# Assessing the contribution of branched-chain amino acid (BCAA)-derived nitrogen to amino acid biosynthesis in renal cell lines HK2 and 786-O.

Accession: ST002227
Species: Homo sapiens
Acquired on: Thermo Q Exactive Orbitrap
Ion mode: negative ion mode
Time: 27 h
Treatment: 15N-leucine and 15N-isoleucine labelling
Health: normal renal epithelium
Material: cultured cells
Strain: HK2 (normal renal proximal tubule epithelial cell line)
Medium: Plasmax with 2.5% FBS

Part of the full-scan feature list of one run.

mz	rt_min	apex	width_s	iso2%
105.936	0.12	5.3e5	8	-
107.934	0.19	2.7e5	9	-
141.923	0.23	1.3e5	5	-
154.942	0.23	7.2e4	51	-
84.009	0.25	3.6e5	34	-
98.024	0.25	1.7e5	7	-
125.900	0.28	1.4e5	17	-
105.936	0.32	7.1e5	19	-
125.900	0.38	1.9e5	13	-
76.970	0.38	1.6e5	18	-
94.993	0.38	5.5e4	14	-
219.166	0.43	8.0e4	21	-
116.928	0.47	6.0e5	18	-
90.971	0.47	2.8e5	12	-
98.024	0.51	1.8e5	17	-
138.019	0.56	6.1e5	14	-
125.900	0.56	1.9e5	9	-
105.936	0.58	7.4e5	14	-
107.934	0.58	3.5e5	22	-
203.833	0.58	2.0e5	75	-
123.902	0.60	5.3e5	40	-
103.999	0.60	4.1e5	12	-
95.980	0.62	2.4e5	53	-
219.208	0.64	6.2e4	47	-
207.829	0.67	7.9e4	76	-
157.123	0.73	8.5e5	8	-
121.029	0.73	5.6e5	8	-
146.965	0.75	7.7e5	8	-
94.993	0.75	5.5e4	18	-
105.936	0.77	7.0e5	5	-
138.019	0.77	5.8e5	8	-
90.971	0.77	2.6e5	6	-
125.900	0.77	2.0e5	17	-
249.781	0.77	8.4e4	71	-
144.975	0.79	3.4e5	19	-
138.019	0.84	5.9e5	16	-
94.993	0.84	5.4e4	16	-
107.934	0.86	3.6e5	25	-
105.936	0.88	7.7e5	18	-
214.832	0.88	2.3e5	80	-
205.832	0.88	2.2e5	76	-
222.764	0.88	7.5e4	78	-
146.965	0.90	8.0e5	8	-
156.943	0.90	9.2e4	62	-
337.905	0.90	5.6e4	79	-
80.917	0.95	1.4e5	36	-
258.781	0.95	5.4e4	73	-
90.971	0.97	2.3e5	5	-
102.056	0.97	1.9e5	65	-
78.919	1.03	1.1e5	41	-
146.965	1.05	7.8e5	17	-
125.900	1.08	2.0e5	25	-
138.019	1.10	5.9e5	8	-
84.009	1.10	3.5e5	9	-
105.936	1.14	6.8e5	6	-
107.934	1.14	3.3e5	5	-
216.830	1.14	9.8e4	72	-
234.921	1.14	5.4e4	73	-
109.052	1.23	5.5e4	61	-
138.019	1.25	5.8e5	5	-
103.999	1.25	4.5e5	68	-
144.975	1.25	3.2e5	53	-
76.970	1.25	1.7e5	35	-
233.923	1.25	9.3e4	76	-
156.943	1.25	8.1e4	13	-
219.186	1.25	8.0e4	10	-
224.762	1.25	7.0e4	73	-
155.946	1.25	6.2e4	71	-
95.980	1.27	2.5e5	46	-
212.834	1.27	2.3e5	106	-
84.009	1.29	3.7e5	9	-
78.919	1.29	1.3e5	13	-
116.928	1.31	8.5e5	35	-
170.996	1.31	4.6e5	18	-
80.917	1.31	1.4e5	14	-
194.868	1.33	3.7e5	110	-
273.126	1.33	1.4e5	8	-
745.501	1.36	4.3e5	9	-
465.303	1.36	1.3e5	5	-
489.276	1.36	1.3e5	8	-
411.089	1.36	6.9e4	5	-
719.486	1.36	5.8e4	9	-
421.226	1.38	8.1e5	8	4
535.282	1.38	6.2e5	8	-
732.480	1.38	2.3e5	8	-
397.225	1.38	1.4e5	9	-
299.131	1.38	1.2e5	8	-
434.236	1.38	1.0e5	8	-
219.163	1.38	9.9e4	82	-
490.280	1.38	6.6e4	5	-
441.251	1.38	6.5e4	8	-
297.152	1.40	7.2e5	9	-
339.199	1.40	2.5e5	10	-
433.139	1.40	2.3e5	9	-
353.199	1.40	1.7e5	8	-
388.252	1.40	1.7e5	9	-
309.279	1.40	9.8e4	10	-
327.232	1.40	9.2e4	12	-
330.170	1.40	7.4e4	26	-
305.215	1.40	7.3e4	8	-
718.417	1.40	7.0e4	7	-
329.248	1.40	6.1e4	8	-
500.232	1.40	5.9e4	8	-
381.231	1.40	5.2e4	9	-
313.078	1.42	7.7e5	10	13
250.144	1.42	5.5e5	18	-
740.522	1.42	4.1e5	10	-
720.496	1.42	4.0e5	13	-
223.027	1.42	4.0e5	16	-
726.543	1.42	2.6e5	13	25
738.506	1.42	2.3e5	10	-
240.058	1.42	1.9e5	12	-
271.227	1.42	1.7e5	10	-
698.511	1.42	1.6e5	13	-
116.934	1.42	1.3e5	104	-
166.040	1.42	1.3e5	12	-
269.248	1.42	1.3e5	12	-
671.416	1.42	1.2e5	10	-
291.199	1.42	1.1e5	9	-
149.009	1.42	1.1e5	9	-
299.258	1.42	9.9e4	12	-
354.246	1.42	9.1e4	10	-
389.254	1.42	8.1e4	9	-
225.222	1.42	7.1e4	7	-
303.232	1.42	6.9e4	10	-
358.241	1.42	5.8e4	5	-
267.232	1.42	5.6e4	8	-
209.085	1.44	7.3e5	9	-
227.201	1.44	6.4e5	10	-
688.491	1.44	2.6e5	13	-
509.287	1.44	2.4e5	10	-
673.479	1.44	2.4e5	14	-
269.130	1.44	1.9e5	8	-
297.242	1.44	1.9e5	9	-
379.154	1.44	1.7e5	10	-
253.216	1.44	1.7e5	9	-
449.134	1.44	1.6e5	13	-
241.217	1.44	1.6e5	12	-
284.222	1.44	1.5e5	10	-
257.175	1.44	1.5e5	8	-
728.522	1.44	1.5e5	10	-
337.053	1.44	1.4e5	9	-
736.490	1.44	1.2e5	10	-
536.503	1.44	1.0e5	9	-
686.475	1.44	1.0e5	12	-
687.410	1.44	1.0e5	9	-
312.075	1.44	9.5e4	8	-
345.227	1.44	9.0e4	8	-
447.063	1.44	8.9e4	9	-
328.230	1.44	8.6e4	8	-
672.496	1.44	7.5e4	16	-
329.233	1.44	7.4e4	12	-
301.201	1.44	6.9e4	8	-
166.044	1.44	6.6e4	21	-
221.800	1.44	6.1e4	26	-
279.232	1.44	5.6e4	13	-
311.098	1.44	5.3e4	8	-
702.506	1.44	5.2e4	10	-
251.095	1.46	7.9e5	8	-
277.144	1.46	5.5e5	10	-
700.527	1.46	3.7e5	14	-
349.143	1.46	3.5e5	10	-
132.867	1.46	3.5e5	27	-
599.357	1.46	2.6e5	10	-
698.556	1.46	2.3e5	12	-
402.133	1.46	2.3e5	13	-
420.144	1.46	2.2e5	12	-
127.897	1.46	2.1e5	37	-
277.180	1.46	2.1e5	10	-
141.923	1.46	1.7e5	34	-
239.128	1.46	1.7e5	10	-
653.404	1.46	1.4e5	8	-
363.159	1.46	1.3e5	9	-
136.863	1.46	1.2e5	21	-
236.105	1.46	9.8e4	16	-
373.143	1.46	9.7e4	16	-
285.206	1.46	8.2e4	13	-
224.027	1.46	7.8e4	15	-
269.211	1.46	7.6e4	10	-
371.065	1.46	7.3e4	23	-
712.491	1.46	6.7e4	9	-
418.128	1.46	6.4e4	13	-
730.537	1.46	6.1e4	10	-
697.479	1.46	6.1e4	17	-
386.139	1.46	5.7e4	10	-
327.180	1.46	5.3e4	17	-
241.086	1.46	5.1e4	7	-
199.170	1.49	6.9e5	12	-
125.900	1.49	5.1e5	27	-
365.138	1.49	4.6e5	9	-
309.171	1.49	3.1e5	14	-
357.149	1.49	3.0e5	9	-
699.493	1.49	2.5e5	13	-
372.159	1.49	2.3e5	13	-
134.864	1.49	2.2e5	17	-
671.464	1.49	1.9e5	16	-
374.138	1.49	1.9e5	12	-
645.449	1.49	1.7e5	13	-
451.150	1.49	1.4e5	36	-
244.137	1.49	1.3e5	7	-
